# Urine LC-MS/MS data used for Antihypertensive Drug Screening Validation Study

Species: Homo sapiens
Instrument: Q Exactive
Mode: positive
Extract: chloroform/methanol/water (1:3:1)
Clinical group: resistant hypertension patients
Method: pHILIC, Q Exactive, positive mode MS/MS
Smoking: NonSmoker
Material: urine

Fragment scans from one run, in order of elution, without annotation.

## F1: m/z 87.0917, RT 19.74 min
53.0391 14
58.0652 6
70.0651 100
87.0920 14

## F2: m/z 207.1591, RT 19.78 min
55.0547 9
57.0702 40
83.0859 6
89.0597 100
101.0965 12
114.8485 5
118.9710 6
133.0859 13
143.0619 5
151.0977 8

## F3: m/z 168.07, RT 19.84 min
61.9573 6
89.0596 16
95.0601 13
123.0108 12
168.0695 100

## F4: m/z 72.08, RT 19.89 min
53.0389 1
54.0161 1
55.0547 32
56.0498 3
57.0574 18
72.0810 100

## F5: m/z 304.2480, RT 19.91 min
53.0024 5
55.0544 11
69.0700 75
71.0492 2
83.0851 3
111.1164 100
199.1685 13

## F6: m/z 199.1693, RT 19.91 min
53.0025 10
55.0545 17
69.0701 100
71.0492 2
74.0964 2
83.0851 2
111.1164 71
158.1530 2
171.0880 1
189.0167 1

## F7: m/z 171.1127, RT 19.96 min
55.0547 9
57.0574 10
69.0699 3
72.0446 27
84.0810 9
89.0708 15
108.0805 8
111.0919 14
125.1076 100
171.1131 90

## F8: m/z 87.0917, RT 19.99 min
53.0390 12
58.0656 8
70.0650 100
87.0920 14

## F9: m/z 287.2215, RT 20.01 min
53.0027 6
55.0547 16
55.9056 2
69.0699 73
78.9479 2
89.0595 3
109.9142 3
111.1173 100

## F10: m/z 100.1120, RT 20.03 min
50.9323 3
55.0547 33
72.0810 33
83.0851 14
100.1124 100

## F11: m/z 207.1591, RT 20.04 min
53.0026 5
55.0547 12
57.0700 32
69.0449 5
89.0595 100
101.0964 12
133.0858 11
143.0293 6
151.0959 9

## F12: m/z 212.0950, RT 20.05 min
53.0023 2
58.0653 15
59.0496 3
70.0649 2
72.0806 12
88.0754 3
90.0914 8
123.0109 13
168.0679 4
212.0958 100

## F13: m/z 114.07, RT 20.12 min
86.0597 23
86.0710 100
96.0809 13
104.0812 14

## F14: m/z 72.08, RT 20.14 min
55.0547 29
56.0498 3
57.0574 17
72.0810 100

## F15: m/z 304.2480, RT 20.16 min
53.0025 6
55.0544 11
57.0700 1
69.0701 75
71.0492 1
83.0851 2
111.1165 100
199.1685 14

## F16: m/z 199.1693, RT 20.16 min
53.0024 9
55.0544 18
57.0700 2
67.0539 2
69.0701 100
71.0492 2
74.0964 2
83.0851 4
111.1165 78
171.0881 2

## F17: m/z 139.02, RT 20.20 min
56.9652 100
70.0655 5
98.0960 3
109.0763 3
110.8879 3
111.0919 18

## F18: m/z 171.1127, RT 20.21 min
55.0543 10
57.0578 9
72.0444 22
84.0810 11
89.0707 12
108.0805 11
111.0920 17
125.1075 100
154.0849 3
171.1132 84

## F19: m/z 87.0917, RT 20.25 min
53.0390 11
58.0652 7
70.0651 100
87.0921 14

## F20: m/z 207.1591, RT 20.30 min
55.0547 9
57.0700 32
80.9520 6
89.0596 100
101.0964 15
133.0859 10
151.0977 17

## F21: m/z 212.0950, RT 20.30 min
53.0023 2
58.0653 18
59.0495 3
70.0649 1
72.0806 12
88.0754 4
90.0914 10
123.0108 13
168.0679 4
212.0959 100

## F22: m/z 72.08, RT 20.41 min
51.9460 1
55.0547 30
56.0494 2
57.0574 19
72.0810 100

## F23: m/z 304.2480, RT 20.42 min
53.0024 6
55.0544 11
69.0700 71
71.0492 1
83.0851 1
111.1164 100
199.1686 12

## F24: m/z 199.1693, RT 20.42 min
53.0023 12
55.0544 15
69.0700 100
71.0486 2
74.0964 2
83.0851 2
88.9027 1
111.1164 68
158.1530 2
181.0733 1

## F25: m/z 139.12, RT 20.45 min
56.9652 100
70.0655 4
98.0961 11
111.0920 13
139.1231 88

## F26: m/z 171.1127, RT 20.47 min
55.0543 10
57.0578 11
72.0446 24
83.0851 4
84.0810 4
89.0707 17
108.0805 10
111.0920 20
125.1076 100
171.1133 84

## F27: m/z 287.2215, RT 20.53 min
53.0023 6
55.0543 16
64.0156 2
69.0701 89
111.1165 100
214.2241 3

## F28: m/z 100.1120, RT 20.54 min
50.0507 3
55.0548 33
72.0811 43
83.0858 16
100.1124 100

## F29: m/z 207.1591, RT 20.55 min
55.0543 10
57.0700 37
89.0597 100
101.0964 13
133.0858 14
175.8616 7

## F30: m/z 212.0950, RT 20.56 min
53.0023 2
58.0653 16
59.0494 2
72.0806 11
88.0754 3
90.0915 8
123.0109 12
141.0210 1
168.0677 4
212.0959 100

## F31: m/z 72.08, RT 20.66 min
55.0547 32
56.0497 1
57.0578 16
72.0810 100

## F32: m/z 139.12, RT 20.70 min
50.9544 2
56.9652 100
70.0649 5
98.0970 9
109.0753 3
111.0920 12
139.1231 74

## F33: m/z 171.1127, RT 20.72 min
55.0543 4
57.0574 7
72.0446 15
83.0851 3
84.0810 8
89.0707 11
108.0805 7
111.0920 11
125.1076 100
171.1132 71

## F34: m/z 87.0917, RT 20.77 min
53.0390 11
58.0655 7
70.0650 100
87.0920 14

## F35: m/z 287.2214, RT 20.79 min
53.0023 5
53.9525 2
55.0543 18
69.0700 88
111.1164 100
111.8791 2
150.9656 3
152.1958 3
154.0958 3

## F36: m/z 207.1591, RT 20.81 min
55.0547 8
57.0700 29
89.0596 100
101.0964 8
107.0699 8
133.0859 13
143.0294 6
145.0908 6
151.0959 11
180.9648 7

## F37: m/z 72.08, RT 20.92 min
53.0389 1
55.0547 30
56.0498 1
57.0578 16
72.0810 100

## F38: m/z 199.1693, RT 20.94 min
53.0024 9
53.0389 1
55.0543 15
57.0700 1
67.0544 2
69.0700 100
71.0492 2
83.0858 4
111.1164 75
150.1647 2

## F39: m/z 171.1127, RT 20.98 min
55.0546 11
57.0573 13
72.0446 24
84.0809 10
89.0707 12
108.0804 15
111.0917 19
125.1075 100
154.0866 4
171.1132 99

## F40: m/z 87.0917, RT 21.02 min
53.0389 13
58.0655 8
70.0655 100
87.0918 18

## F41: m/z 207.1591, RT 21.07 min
55.0546 8
57.0700 29
89.0596 100
101.0964 11
107.0708 5
133.0858 21
143.0309 6
151.0958 8

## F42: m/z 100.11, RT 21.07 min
55.0547 38
66.9722 3
72.0811 34
83.0858 8
100.1124 100

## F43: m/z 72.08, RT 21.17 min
53.0389 1
55.0547 34
56.0498 3
57.0578 16
72.0810 100

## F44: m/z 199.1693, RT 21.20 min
53.0027 9
55.0547 15
57.0700 1
69.0699 100
71.0492 1
74.0964 2
83.0858 5
111.1173 61
158.1530 1
171.0880 1

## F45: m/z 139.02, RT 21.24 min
56.9652 100
70.0649 4
98.0960 11
111.0919 5

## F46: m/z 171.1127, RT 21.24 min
55.0546 9
57.0577 9
72.0446 18
83.0851 4
84.0809 8
89.0707 12
108.0804 9
111.0920 15
125.1075 100
171.1132 75

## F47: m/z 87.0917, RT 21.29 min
53.0391 11
58.0651 5
70.0650 100
87.0919 15

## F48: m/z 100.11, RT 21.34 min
55.0547 29
72.0810 31
83.0858 9
100.1123 100

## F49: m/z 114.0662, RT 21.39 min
72.0444 1
86.0713 10
90.8913 1
104.0822 2
114.0657 100

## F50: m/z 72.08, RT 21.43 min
55.0547 33
56.0497 3
57.0574 18
64.0905 1
64.8877 1
72.0810 100

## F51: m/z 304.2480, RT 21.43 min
53.0024 5
55.0548 13
69.0700 78
71.0492 3
83.0851 3
111.1164 100
199.1680 12

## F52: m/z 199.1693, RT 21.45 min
53.0027 10
55.0547 17
69.0699 100
71.0492 2
74.0970 1
83.0858 5
88.9687 1
111.1174 69
158.1549 1
171.0880 1

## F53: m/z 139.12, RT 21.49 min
56.9652 100
61.9573 2
70.0649 5
74.9753 2
94.0649 2
95.0583 2
109.0763 3
110.0838 3
111.0919 12
139.1229 68

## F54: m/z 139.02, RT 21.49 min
56.9652 100
65.0093 3
70.0649 6
94.0649 4
95.0601 2
98.0960 5
111.0908 12

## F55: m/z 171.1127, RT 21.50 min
55.0543 9
57.0574 11
72.0446 22
84.0803 9
89.0707 11
108.0805 11
111.0920 15
125.1078 100
154.0867 4
171.1135 97

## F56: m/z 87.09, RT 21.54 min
53.0390 10
58.0653 6
70.0650 100
87.0920 15

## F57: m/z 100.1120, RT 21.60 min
55.0545 42
67.9651 4
72.0807 29
83.0851 8
100.1116 100

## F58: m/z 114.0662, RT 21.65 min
58.0521 1
86.0604 2
86.0711 11
104.0822 2
114.0657 100

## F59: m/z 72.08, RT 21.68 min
50.0322 1
53.0389 1
55.0547 32
56.0498 3
57.0574 19
67.9789 1
72.0810 100

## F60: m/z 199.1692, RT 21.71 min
53.0026 7
55.0548 15
57.0700 2
67.0544 1
69.0699 100
71.0492 2
74.0958 1
83.0858 4
111.1173 70
156.0648 1

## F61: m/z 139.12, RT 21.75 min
56.9652 100
62.8886 2
70.0649 5
94.0649 3
96.0719 4
98.0970 5
110.0838 2
111.0918 16
139.1231 58

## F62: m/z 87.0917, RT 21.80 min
53.0390 13
58.0656 6
70.0650 100
87.0918 15

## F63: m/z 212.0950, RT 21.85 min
53.0023 2
58.0652 16
59.0495 3
70.0649 2
72.0806 12
88.0754 4
90.0914 8
123.0108 13
168.0680 5
212.0958 100

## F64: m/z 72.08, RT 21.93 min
53.0389 1
55.0547 24
56.0497 1
57.0578 14
72.0810 100

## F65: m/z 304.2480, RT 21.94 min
53.0027 6
55.0548 13
67.0544 1
69.0700 76
71.0492 1
83.0858 2
111.1164 100
199.1684 14

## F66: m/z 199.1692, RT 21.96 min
53.0023 7
55.0544 16
69.0700 100
71.0492 1
83.0858 5
111.1164 68
158.1548 2

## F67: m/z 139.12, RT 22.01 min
56.9652 100
70.0655 5
74.9753 2
94.0649 3
98.0960 5
109.0763 3
110.0838 2
111.0919 9
122.0600 2
139.1230 57

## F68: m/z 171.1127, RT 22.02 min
55.0543 8
57.0574 10
72.0446 16
84.0802 9
89.0707 7
108.0805 10
111.0920 10
125.1078 100
154.0867 4
171.1135 84

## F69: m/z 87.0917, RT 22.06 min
53.0389 10
58.0655 6
70.0649 100
87.0918 14

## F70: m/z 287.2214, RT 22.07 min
53.0023 8
55.0543 13
69.0701 83
83.0851 2
111.1165 100
111.9318 2
115.1421 2
199.1687 4
272.7365 2
277.7122 3

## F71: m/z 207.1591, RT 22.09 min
53.0023 6
55.0547 10
57.0700 35
66.0314 5
83.0851 6
89.0596 100
101.0954 8
133.0858 10
151.0958 11

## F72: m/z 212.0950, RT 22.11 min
53.0023 1
58.0652 13
59.0493 2
72.0806 12
88.0756 4
90.0914 9
123.0108 14
141.0210 1
168.0686 4
212.0958 100

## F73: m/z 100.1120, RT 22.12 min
55.0547 27
58.0290 4
60.0734 4
72.0809 34
83.0858 9
98.0620 3
100.1124 100

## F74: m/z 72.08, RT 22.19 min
53.0389 1
55.0547 18
56.0498 1
57.0574 11
72.0810 100

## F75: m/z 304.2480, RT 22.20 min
53.0024 4
55.0544 12
57.0700 1
69.0701 72
71.0492 2
83.0851 3
89.0596 1
111.1164 100
199.1684 12

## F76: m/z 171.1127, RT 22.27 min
55.0543 3
57.0575 11
72.0447 13
83.0851 3
84.0809 9
89.0707 7
108.0804 9
111.0918 14
125.1077 100
171.1134 88

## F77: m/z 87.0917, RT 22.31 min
53.0391 11
58.0651 5
70.0650 100
87.0919 12

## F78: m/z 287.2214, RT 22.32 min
53.0026 4
54.0836 2
55.0547 13
69.0699 100
83.0858 3
96.1103 2
111.1173 92
199.1712 3

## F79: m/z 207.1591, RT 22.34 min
53.0239 5
55.0547 18
57.0700 41
89.0595 100
101.0964 9
113.1057 7
133.0858 13
151.0976 8

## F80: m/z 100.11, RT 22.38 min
55.0547 37
58.0286 3
72.0810 26
83.0858 19
100.1124 100

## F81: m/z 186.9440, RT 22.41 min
53.0528 5
62.9819 13
74.0964 19
76.9616 7
86.9218 8
106.0019 7
114.0657 15
128.9529 100
186.9438 8

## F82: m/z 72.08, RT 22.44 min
55.0547 22
56.0498 2
57.0578 13
72.0810 100

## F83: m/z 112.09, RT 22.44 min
57.0451 11
68.0497 3
95.0601 100
97.0757 8

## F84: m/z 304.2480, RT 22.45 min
53.0025 5
55.0544 12
67.0544 1
69.0701 73
71.0492 2
83.0851 3
111.1164 100
199.1683 11

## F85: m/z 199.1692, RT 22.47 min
53.0027 10
55.0547 16
57.0700 2
69.0699 100
71.0492 2
83.0858 2
111.1173 70
171.0880 2
178.1781 1
181.0710 1

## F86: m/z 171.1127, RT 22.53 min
55.0543 5
57.0574 8
72.0446 13
84.0802 7
89.0707 7
108.0804 8
111.0917 10
125.1077 100
154.0867 2
171.1134 85

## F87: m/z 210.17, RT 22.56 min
59.0495 100
60.8466 3
66.8051 3
100.4077 4
110.3351 4
117.0906 20
128.9528 14
135.4004 4

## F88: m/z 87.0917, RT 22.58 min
53.0390 10
58.0655 6
70.0650 100
87.0919 15

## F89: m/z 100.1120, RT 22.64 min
55.0544 34
72.0807 27
83.0492 5
83.0851 13
100.1117 100

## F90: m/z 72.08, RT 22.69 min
53.0389 1
55.0547 26
56.0497 2
57.0578 12
72.0810 100

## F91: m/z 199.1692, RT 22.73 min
53.0024 10
55.0544 17
57.0700 2
69.0700 100
71.0492 2
83.0858 2
111.1164 60
156.0648 2
158.1549 2
171.0880 4

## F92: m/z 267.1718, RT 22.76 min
57.0700 2
74.0964 3
98.9839 100
111.1174 5
114.0668 5
116.9943 4
199.1683 18
207.1594 5
212.0954 30
213.0984 3

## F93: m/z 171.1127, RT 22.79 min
55.0543 3
57.0575 9
72.0446 16
83.0858 2
84.0811 9
89.0707 4
108.0808 8
111.0918 8
125.1078 100
171.1134 76

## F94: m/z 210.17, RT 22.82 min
53.0026 5
57.0341 4
59.0495 100
117.0905 27
128.9529 27
180.1432 4
193.1425 7

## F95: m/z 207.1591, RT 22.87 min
55.0547 10
57.0701 35
83.0607 4
89.0596 100
101.0964 10
133.0859 8
143.0326 5
151.0959 11

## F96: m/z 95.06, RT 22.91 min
53.9978 100
54.0342 35
64.0521 8
68.0491 7
95.0602 75

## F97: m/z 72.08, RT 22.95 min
53.0393 1
55.0547 21
56.0498 1
57.0574 10
72.0810 100

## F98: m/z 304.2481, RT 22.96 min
53.0024 5
55.0544 11
69.0700 73
71.0492 2
83.0858 2
111.1164 100
199.1684 11

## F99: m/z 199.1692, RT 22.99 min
53.0024 7
55.0544 13
57.0701 2
69.0701 100
83.0859 4
102.0920 1
111.1165 66
145.8697 1
156.0649 1
158.1550 4

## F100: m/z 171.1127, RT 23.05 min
55.0543 8
57.0575 11
72.0447 20
84.0809 10
89.0709 9
108.0805 10
111.0920 7
125.1078 100
154.0849 3
171.1135 81
